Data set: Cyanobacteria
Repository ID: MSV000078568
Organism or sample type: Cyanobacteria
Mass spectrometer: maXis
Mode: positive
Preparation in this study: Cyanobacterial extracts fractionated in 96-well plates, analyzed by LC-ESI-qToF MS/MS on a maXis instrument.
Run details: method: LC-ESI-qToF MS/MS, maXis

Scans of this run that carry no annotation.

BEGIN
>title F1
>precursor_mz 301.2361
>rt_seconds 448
idx	Peak m/z	height [%]
1	105.005	47
2	109.102	100
3	111.926	44
4	129.070	48
5	131.083	90
6	133.102	62
7	135.116	53
8	145.097	44
9	149.097	61
10	153.158	46
11	161.132	47
12	162.142	59
13	163.147	49
14	173.129	47
15	189.169	44
16	191.106	55
17	193.114	50
18	195.124	45
19	197.136	57
20	199.167	44
21	209.158	53
22	211.152	55
23	212.806	46
24	215.181	47
25	219.203	77
26	233.156	79
27	237.219	66
28	239.174	46
29	253.119	51
30	253.157	54
31	257.190	49
32	267.217	49
33	280.239	47
34	281.189	81
35	283.266	73
36	299.193	91
END

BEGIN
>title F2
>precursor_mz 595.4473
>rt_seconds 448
idx	Peak m/z	height [%]
1	205.084	7
2	235.129	11
3	236.132	4
4	261.222	3
5	273.175	3
6	275.157	4
7	275.200	4
8	289.175	7
9	301.169	4
10	301.201	6
11	315.167	3
12	317.178	100
13	318.181	20
14	319.184	4
15	321.178	4
16	321.241	7
17	335.188	45
18	336.192	8
19	343.221	13
20	344.228	4
21	345.227	4
22	347.179	12
23	348.185	6
24	353.200	3
25	359.217	7
26	360.219	4
27	368.230	4
28	489.323	3
29	501.309	5
30	547.363	9
31	551.356	4
32	581.454	6
33	593.314	4
34	593.362	6
END

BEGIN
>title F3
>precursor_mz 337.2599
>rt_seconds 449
idx	Peak m/z	height [%]
1	91.060	16
2	110.032	18
3	123.039	15
4	131.008	12
5	131.085	12
6	137.134	12
7	147.998	12
8	151.120	12
9	157.988	13
10	166.097	27
11	170.994	17
12	171.046	12
13	176.865	13
14	177.124	33
15	187.009	13
16	195.133	21
17	199.122	13
18	199.140	12
19	207.099	100
20	209.072	13
21	221.114	18
22	227.041	12
23	235.131	62
24	275.202	40
25	276.199	28
26	279.131	12
27	281.084	19
28	291.198	16
29	292.193	18
30	303.233	16
31	316.320	12
32	319.224	33
33	320.224	13
34	321.243	23
35	335.149	30
36	335.215	52
END

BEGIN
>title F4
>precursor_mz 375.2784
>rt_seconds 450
idx	Peak m/z	height [%]
1	123.964	20
2	131.964	18
3	137.055	20
4	146.980	19
5	147.074	22
6	151.140	18
7	159.967	20
8	164.969	22
9	177.148	18
10	180.117	19
11	187.048	21
12	201.129	20
13	205.084	19
14	215.070	19
15	216.040	21
16	224.138	21
17	228.112	22
18	235.166	19
19	245.115	45
20	246.110	27
21	249.171	19
22	263.164	36
23	267.277	22
24	270.923	23
25	277.177	29
26	281.152	20
27	287.251	21
28	307.164	20
29	329.253	22
30	333.237	36
31	335.145	32
32	340.232	33
33	343.193	19
34	354.154	32
35	373.204	54
36	373.230	100
END

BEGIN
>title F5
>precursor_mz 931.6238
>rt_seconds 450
idx	Peak m/z	height [%]
1	161.060	30
2	211.067	32
3	229.118	20
4	231.103	26
5	245.112	40
6	273.182	21
7	289.182	30
8	295.131	22
9	299.158	21
10	317.180	26
11	323.190	43
12	327.188	21
13	343.225	51
14	363.191	31
15	367.226	35
16	378.171	22
17	399.210	20
18	429.219	25
19	431.254	100
20	432.260	37
21	437.268	19
22	445.234	30
23	463.241	40
24	464.247	23
25	501.289	24
26	507.270	22
27	513.292	30
28	529.286	25
29	531.304	38
30	532.315	20
31	543.310	19
32	546.310	22
33	563.301	23
34	565.306	21
35	631.363	39
36	929.527	54
END

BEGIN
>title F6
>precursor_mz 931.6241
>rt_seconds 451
idx	Peak m/z	height [%]
1	135.046	56
2	136.050	53
3	161.057	71
4	229.121	100
5	231.136	52
6	245.112	58
7	251.184	64
8	267.136	64
9	273.178	88
10	285.146	82
11	312.168	54
12	329.163	93
13	341.203	56
14	343.227	74
15	361.231	52
16	364.194	74
17	371.224	52
18	378.218	73
19	379.191	94
20	381.240	78
21	397.236	59
22	399.174	57
23	411.209	60
24	431.252	93
25	432.255	62
26	463.243	69
27	476.290	57
28	479.283	59
29	499.315	72
30	531.304	63
31	532.298	71
32	543.334	54
33	547.301	63
34	599.376	66
35	613.352	56
36	929.534	94
END

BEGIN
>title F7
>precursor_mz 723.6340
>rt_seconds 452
idx	Peak m/z	height [%]
1	179.065	10
2	193.080	14
3	211.238	11
4	234.158	26
5	235.129	24
6	267.164	41
7	275.160	41
8	285.173	64
9	289.170	11
10	298.214	11
11	299.160	13
12	303.184	25
13	315.191	24
14	343.223	62
15	344.224	31
16	345.242	18
17	351.178	11
18	359.223	12
19	361.233	52
20	362.234	23
21	365.268	15
22	383.215	11
23	385.233	47
24	386.239	12
25	387.246	22
26	403.245	19
27	405.260	100
28	405.317	11
29	495.370	77
30	496.379	33
31	513.379	19
32	514.381	11
33	545.318	12
34	621.349	12
35	721.402	11
36	721.457	21
END

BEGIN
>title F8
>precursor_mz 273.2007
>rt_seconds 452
idx	Peak m/z	height [%]
1	95.081	3
2	109.100	3
3	137.132	4
4	138.135	6
5	149.094	4
6	173.157	3
7	191.177	6
8	209.190	3
9	210.189	4
10	211.206	9
11	212.209	24
12	213.211	4
13	229.215	28
14	230.219	100
15	231.221	10
16	248.228	17
17	271.205	3
END

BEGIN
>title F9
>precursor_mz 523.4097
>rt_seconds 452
idx	Peak m/z	height [%]
1	273.179	100
2	274.182	15
3	285.173	4
4	406.254	5
5	521.326	5
END

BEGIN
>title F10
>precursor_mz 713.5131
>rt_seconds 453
idx	Peak m/z	height [%]
1	149.021	38
2	159.113	28
3	163.114	49
4	215.137	28
5	229.119	35
6	237.156	32
7	243.136	40
8	249.144	43
9	274.159	27
10	275.159	37
11	291.157	40
12	309.229	27
13	327.210	27
14	337.226	30
15	341.212	44
16	361.232	76
17	365.263	31
18	367.222	91
19	368.221	72
20	369.233	31
21	371.254	100
22	372.261	58
23	375.172	31
24	385.238	42
25	391.255	45
26	465.295	28
27	481.285	38
28	481.331	37
29	496.238	27
30	577.436	33
31	642.459	28
32	661.453	41
33	711.284	28
34	711.405	32
35	711.438	40
36	711.868	36
END

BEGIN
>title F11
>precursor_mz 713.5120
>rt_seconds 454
idx	Peak m/z	height [%]
1	135.114	9
2	179.102	11
3	213.058	9
4	287.160	15
5	309.221	13
6	315.187	13
7	343.222	11
8	345.241	12
9	346.159	9
10	347.257	26
11	348.258	10
12	355.151	11
13	356.221	9
14	361.241	18
15	362.245	21
16	363.220	15
17	364.224	10
18	365.266	27
19	367.221	92
20	368.232	13
21	369.244	10
22	371.255	100
23	372.259	34
24	373.262	16
25	374.261	12
26	375.246	11
27	385.234	13
28	388.251	14
29	405.337	10
30	419.208	10
31	437.219	12
32	439.285	13
33	461.314	9
34	465.299	9
35	695.450	10
36	711.440	16
END

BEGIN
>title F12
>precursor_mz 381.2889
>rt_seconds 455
idx	Peak m/z	height [%]
1	109.099	4
2	110.033	10
3	131.975	5
4	137.057	4
5	142.024	4
6	149.094	11
7	155.104	4
8	157.106	4
9	175.151	4
10	184.133	7
11	191.109	4
12	191.144	4
13	194.129	8
14	195.132	10
15	209.112	7
16	211.131	6
17	221.118	6
18	229.213	7
19	230.214	6
20	235.131	100
21	236.135	14
22	252.189	5
23	255.157	6
24	268.159	4
25	275.205	8
26	276.203	5
27	303.234	4
28	318.188	5
29	319.224	17
30	320.232	9
31	321.239	4
32	337.233	12
33	343.267	4
34	361.680	4
35	371.295	4
36	379.223	4
END

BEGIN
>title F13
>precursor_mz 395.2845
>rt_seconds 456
idx	Peak m/z	height [%]
1	119.086	28
2	147.130	34
3	153.125	27
4	179.087	25
5	197.150	29
6	218.078	24
7	221.100	25
8	235.128	38
9	245.123	25
10	251.104	27
11	253.103	31
12	256.123	26
13	267.161	100
14	271.182	25
15	272.166	31
16	276.272	24
17	285.170	63
18	286.175	27
19	291.160	23
20	292.765	37
21	299.287	30
22	303.182	65
23	308.197	28
24	317.178	27
25	319.213	27
26	321.194	24
27	325.119	25
28	331.175	23
29	331.254	25
30	335.156	24
31	337.181	29
32	361.271	23
33	379.314	23
34	381.246	26
35	393.220	32
36	393.252	24
END

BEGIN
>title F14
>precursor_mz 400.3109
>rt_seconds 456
idx	Peak m/z	height [%]
1	111.079	69
2	125.130	59
3	129.070	70
4	135.116	67
5	151.113	58
6	154.988	53
7	177.121	58
8	186.018	66
9	201.203	81
10	205.085	67
11	218.151	89
12	221.115	52
13	229.216	52
14	234.108	64
15	241.194	56
16	247.167	60
17	248.188	52
18	253.182	63
19	257.146	60
20	266.191	63
21	267.162	100
22	272.166	66
23	276.204	58
24	286.174	67
25	295.126	58
26	303.180	52
27	305.256	59
28	306.251	53
29	313.209	85
30	335.225	56
31	337.221	58
32	343.230	62
33	343.259	59
34	357.145	95
35	397.283	66
36	398.237	59
END

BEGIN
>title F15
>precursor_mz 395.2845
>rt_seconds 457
idx	Peak m/z	height [%]
1	95.050	32
2	123.082	31
3	124.108	25
4	130.071	29
5	135.077	24
6	157.093	34
7	165.069	21
8	172.115	24
9	173.134	28
10	174.107	29
11	177.119	27
12	179.084	25
13	197.002	25
14	205.105	24
15	213.992	26
16	261.131	23
17	267.163	49
18	268.182	22
19	279.181	25
20	285.176	57
21	289.177	52
22	303.186	100
23	308.183	23
24	311.170	24
25	311.226	28
26	315.132	21
27	326.196	23
28	332.179	25
29	332.229	24
30	334.020	25
31	357.382	23
32	377.287	24
33	393.036	23
34	393.210	59
35	393.255	68
36	393.308	25
END

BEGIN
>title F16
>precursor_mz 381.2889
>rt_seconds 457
idx	Peak m/z	height [%]
1	149.091	22
2	155.112	13
3	160.123	10
4	161.099	10
5	166.121	12
6	169.099	13
7	180.111	11
8	181.135	12
9	193.119	27
10	194.126	42
11	195.132	12
12	209.120	20
13	221.137	12
14	222.161	10
15	227.100	11
16	229.210	11
17	235.129	100
18	236.131	46
19	239.131	10
20	241.179	12
21	255.156	24
22	257.188	11
23	293.157	14
24	299.159	17
25	304.203	12
26	304.241	11
27	305.245	12
28	319.222	20
29	320.231	25
30	320.286	13
31	331.262	11
32	333.241	12
33	337.237	13
34	354.218	12
35	361.256	12
36	379.264	14
END

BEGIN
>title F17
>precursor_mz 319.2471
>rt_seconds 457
idx	Peak m/z	height [%]
1	105.070	27
2	107.053	18
3	107.084	16
4	110.068	17
5	110.104	17
6	115.059	24
7	129.065	17
8	131.085	17
9	135.126	18
10	139.002	15
11	140.938	19
12	148.136	21
13	153.089	20
14	157.098	17
15	159.120	16
16	175.106	21
17	187.113	21
18	191.117	23
19	205.125	18
20	205.154	26
21	209.115	16
22	215.181	15
23	219.172	18
24	220.178	26
25	231.179	17
26	238.227	16
27	249.183	21
28	255.194	15
29	257.111	16
30	257.189	35
31	275.197	100
32	275.232	22
33	276.201	25
34	288.136	15
35	303.187	17
36	317.206	26
END

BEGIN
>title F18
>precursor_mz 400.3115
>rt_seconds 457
idx	Peak m/z	height [%]
1	117.068	47
2	135.119	44
3	142.078	41
4	147.120	38
5	151.069	55
6	157.098	46
7	161.140	60
8	194.982	43
9	197.133	63
10	202.098	49
11	225.074	38
12	229.213	46
13	237.770	58
14	239.189	38
15	245.219	41
16	247.236	43
17	248.173	47
18	266.195	47
19	267.163	49
20	275.204	46
21	284.268	39
22	290.183	42
23	293.208	44
24	303.194	40
25	303.260	51
26	305.177	39
27	305.245	38
28	307.167	40
29	321.252	40
30	343.163	46
31	343.223	100
32	344.223	39
33	347.687	44
34	357.160	47
35	397.268	39
36	398.259	38
END

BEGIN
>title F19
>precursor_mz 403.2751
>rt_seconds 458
idx	Peak m/z	height [%]
1	105.069	22
2	107.089	15
3	133.100	18
4	149.099	16
5	157.100	17
6	160.118	15
7	167.090	16
8	181.103	14
9	185.130	26
10	190.128	14
11	199.114	15
12	211.148	14
13	218.201	16
14	225.167	27
15	229.214	19
16	233.114	17
17	234.155	20
18	235.132	23
19	247.142	18
20	249.149	17
21	249.190	17
22	251.037	21
23	259.170	15
24	263.193	19
25	267.162	17
26	274.152	24
27	275.162	23
28	279.220	18
29	288.244	15
30	303.194	28
31	305.172	17
32	315.193	15
33	343.225	100
34	344.231	37
35	361.234	44
36	401.255	31
END

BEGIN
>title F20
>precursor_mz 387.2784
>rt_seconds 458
idx	Peak m/z	height [%]
1	110.029	19
2	111.888	19
3	140.994	18
4	155.037	21
5	155.082	19
6	159.087	22
7	159.110	23
8	165.129	19
9	171.113	23
10	178.097	19
11	179.065	20
12	179.150	25
13	181.095	20
14	181.164	23
15	203.104	20
16	223.965	25
17	252.145	19
18	253.163	19
19	259.165	58
20	260.165	31
21	261.227	24
22	263.180	23
23	273.149	24
24	274.037	19
25	288.169	19
26	294.112	19
27	299.194	19
28	300.166	18
29	300.204	100
30	301.211	21
31	302.138	23
32	313.216	21
33	341.203	31
34	353.271	22
35	363.195	19
36	385.236	83
END

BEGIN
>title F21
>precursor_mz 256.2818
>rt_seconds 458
idx	Peak m/z	height [%]
1	119.088	63
2	133.123	55
3	139.106	58
4	143.077	55
5	156.085	87
6	162.137	66
7	171.971	57
8	173.176	91
9	175.122	66
10	185.137	91
11	186.121	57
12	194.144	100
13	197.130	66
14	203.098	79
15	211.065	54
16	211.122	66
17	213.166	52
18	238.261	66
19	239.146	54
20	241.194	72
END

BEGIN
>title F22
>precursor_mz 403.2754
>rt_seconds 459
idx	Peak m/z	height [%]
1	121.099	10
2	131.003	7
3	143.093	7
4	153.069	7
5	158.985	7
6	164.071	6
7	169.131	6
8	172.088	7
9	173.131	6
10	189.127	8
11	199.108	6
12	208.143	7
13	213.195	6
14	234.117	8
15	234.153	8
16	235.126	10
17	235.166	6
18	245.152	7
19	248.195	6
20	275.089	6
21	275.161	20
22	279.162	6
23	291.690	6
24	305.171	20
25	315.196	10
26	329.250	6
27	343.223	100
28	344.227	16
29	345.021	9
30	345.228	14
31	347.253	12
32	360.236	6
33	361.229	9
34	385.724	7
35	401.226	7
36	401.263	9
END

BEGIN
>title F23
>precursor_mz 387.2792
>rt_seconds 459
idx	Peak m/z	height [%]
1	113.136	19
2	133.066	23
3	173.103	25
4	179.066	49
5	203.106	23
6	213.131	21
7	217.122	29
8	218.134	20
9	219.134	28
10	220.144	45
11	221.148	20
12	227.142	25
13	229.153	19
14	239.140	19
15	246.156	20
16	258.156	45
17	259.165	100
18	267.157	20
19	267.202	23
20	275.175	25
21	285.167	21
22	289.176	20
23	296.190	30
24	299.219	24
25	300.207	98
26	301.205	61
27	313.182	23
28	317.207	37
29	318.227	19
30	332.193	33
31	341.206	82
32	353.215	24
33	369.245	40
34	384.217	20
35	385.232	62
36	385.285	25
END

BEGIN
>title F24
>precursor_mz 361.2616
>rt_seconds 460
idx	Peak m/z	height [%]
1	119.083	15
2	147.135	12
3	163.075	12
4	165.084	11
5	170.079	15
6	179.103	15
7	187.143	13
8	191.142	14
9	199.128	12
10	208.146	13
11	213.125	15
12	215.064	13
13	233.154	17
14	234.162	54
15	235.129	33
16	236.132	12
17	256.234	13
18	274.190	47
19	275.163	35
20	289.180	16
21	289.221	12
22	300.145	16
23	303.239	12
24	306.185	14
25	307.261	13
26	315.192	26
27	316.193	35
28	319.225	12
29	321.237	12
30	322.848	11
31	341.211	25
32	357.841	11
33	359.134	13
34	359.166	16
35	359.218	100
36	359.249	30
END

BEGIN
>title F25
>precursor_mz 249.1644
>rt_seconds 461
idx	Peak m/z	height [%]
1	47.013	32
2	98.974	38
3	120.089	33
4	121.090	38
5	129.065	32
6	131.083	30
7	135.075	35
8	135.113	31
9	146.068	30
10	148.117	34
11	149.133	31
12	151.054	35
13	159.052	40
14	163.109	34
15	166.971	34
16	169.074	30
17	173.030	30
18	175.109	34
19	199.102	39
20	203.135	32
21	204.980	37
22	205.157	58
23	207.111	32
24	212.153	37
25	215.147	36
26	215.912	33
27	221.029	32
28	221.068	34
29	222.182	29
30	229.117	33
31	229.217	33
32	233.180	35
33	243.071	41
34	245.073	38
35	247.127	100
36	247.158	30
END

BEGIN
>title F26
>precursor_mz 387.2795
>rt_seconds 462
idx	Peak m/z	height [%]
1	168.075	6
2	178.093	13
3	191.106	8
4	192.113	7
5	208.105	8
6	212.257	7
7	213.124	8
8	217.118	13
9	218.124	17
10	220.144	17
11	221.113	47
12	222.114	8
13	231.133	6
14	239.128	7
15	257.149	7
16	258.156	100
17	259.124	7
18	259.160	38
19	260.173	17
20	261.146	19
21	262.143	7
22	275.159	15
23	277.180	6
24	278.178	7
25	287.163	8
26	289.176	8
27	299.162	32
28	300.166	8
29	300.205	10
30	301.175	11
31	307.122	6
32	341.208	13
33	342.211	9
34	369.237	22
35	370.241	16
36	385.232	25
END

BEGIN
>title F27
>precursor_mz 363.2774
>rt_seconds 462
idx	Peak m/z	height [%]
1	91.050	11
2	123.115	9
3	128.068	8
4	132.087	8
5	153.125	9
6	174.138	8
7	179.067	9
8	182.119	10
9	183.125	10
10	203.138	10
11	225.179	9
12	227.175	10
13	234.159	98
14	235.130	44
15	235.162	29
16	247.170	8
17	248.188	9
18	251.163	42
19	252.171	12
20	264.179	9
21	274.188	10
22	275.162	14
23	289.184	11
24	301.213	21
25	306.188	9
26	316.193	11
27	317.205	17
28	319.226	96
29	335.186	8
30	338.256	8
31	343.218	17
32	344.232	18
33	346.243	12
34	347.261	18
35	348.288	9
36	361.235	100
END

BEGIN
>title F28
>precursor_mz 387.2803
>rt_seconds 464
idx	Peak m/z	height [%]
1	135.076	4
2	178.096	3
3	181.083	4
4	217.119	48
5	218.126	6
6	220.142	3
7	221.114	13
8	257.149	6
9	258.159	100
10	259.162	18
11	260.171	4
12	261.145	7
13	275.161	11
14	287.160	5
15	299.161	71
16	300.164	12
17	316.162	4
18	369.238	18
19	370.243	7
20	385.235	5
END

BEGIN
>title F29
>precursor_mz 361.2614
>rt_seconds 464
idx	Peak m/z	height [%]
1	105.070	12
2	119.088	9
3	121.023	10
4	135.077	9
5	149.131	9
6	171.120	10
7	173.135	11
8	192.144	10
9	217.121	10
10	223.058	10
11	234.156	68
12	235.131	24
13	235.159	22
14	236.135	10
15	237.144	9
16	248.141	10
17	249.076	10
18	256.120	9
19	261.139	16
20	274.154	11
21	274.188	15
22	275.158	39
23	276.167	12
24	282.168	10
25	285.177	11
26	313.223	9
27	314.090	11
28	315.191	27
29	320.239	11
30	343.224	50
31	344.223	28
32	345.234	13
33	346.240	10
34	347.260	9
35	351.164	10
36	359.220	100
END

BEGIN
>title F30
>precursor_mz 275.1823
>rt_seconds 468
idx	Peak m/z	height [%]
1	91.053	59
2	93.068	49
3	111.079	52
4	121.096	52
5	131.084	54
6	133.098	93
7	135.120	60
8	139.113	50
9	145.107	83
10	147.116	100
11	149.130	79
12	159.115	50
13	161.136	65
14	163.073	55
15	163.107	60
16	169.126	51
17	185.136	57
18	195.140	59
19	201.138	71
20	205.123	49
21	207.137	58
22	212.020	61
23	213.934	53
24	217.153	52
25	217.200	65
26	219.175	48
27	221.152	53
28	231.127	52
29	232.139	52
30	236.057	48
31	241.192	66
32	242.200	54
33	256.286	60
34	259.203	96
35	260.216	50
36	273.147	83
END
